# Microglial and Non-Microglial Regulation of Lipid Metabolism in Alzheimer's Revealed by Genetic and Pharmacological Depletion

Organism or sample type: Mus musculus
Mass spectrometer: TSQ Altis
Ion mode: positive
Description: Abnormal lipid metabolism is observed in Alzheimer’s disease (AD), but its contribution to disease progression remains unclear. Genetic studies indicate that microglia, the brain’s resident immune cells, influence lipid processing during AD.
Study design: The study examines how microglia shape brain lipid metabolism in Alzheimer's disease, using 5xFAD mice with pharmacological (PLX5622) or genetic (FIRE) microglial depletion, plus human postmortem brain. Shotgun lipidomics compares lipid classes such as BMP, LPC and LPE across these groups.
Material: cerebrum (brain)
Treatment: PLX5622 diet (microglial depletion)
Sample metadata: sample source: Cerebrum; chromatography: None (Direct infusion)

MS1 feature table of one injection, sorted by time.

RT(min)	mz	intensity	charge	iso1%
0.89	577.1	1.9e5	-	-
0.89	514.3	1.7e5	-	-
0.89	578.0	1.7e5	-	-
0.90	904.5	2.8e5	-	-
0.90	926.3	2.6e5	1	86
0.90	537.8	2.4e5	-	-
0.90	629.8	2.0e5	-	-
0.92	875.5	2.7e5	-	-
0.92	886.0	2.7e5	-	-
0.92	560.3	2.5e5	-	-
0.92	992.3	2.4e5	-	-
0.92	900.3	2.3e5	-	-
0.92	583.4	1.9e5	-	-
0.92	637.8	1.8e5	-	-
0.92	586.1	1.6e5	-	-
0.94	972.0	2.6e5	-	-
0.94	961.0	2.3e5	-	-
0.94	570.6	2.3e5	-	-
0.94	568.4	1.4e5	-	-
0.95	720.4	2.6e5	-	-
0.95	619.0	2.5e5	-	-
0.95	658.4	2.4e5	-	-
0.95	564.2	1.8e5	-	-
0.95	642.2	1.7e5	-	-
0.95	560.8	1.5e5	-	-
0.97	597.0	2.7e5	-	-
0.97	602.2	2.6e5	-	-
0.97	633.2	2.1e5	-	-
0.97	555.0	1.9e5	-	-
0.97	588.5	1.8e5	-	-
0.97	677.9	1.4e5	-	-
0.99	618.4	2.7e5	-	-
0.99	964.9	2.5e5	1	97
0.99	666.9	2.3e5	-	-
0.99	925.2	2.2e5	-	-
0.99	638.2	2.1e5	-	-
0.99	636.0	1.8e5	-	-
0.99	911.9	1.8e5	-	-
1.00	941.9	2.8e5	-	-
1.00	625.3	2.5e5	-	-
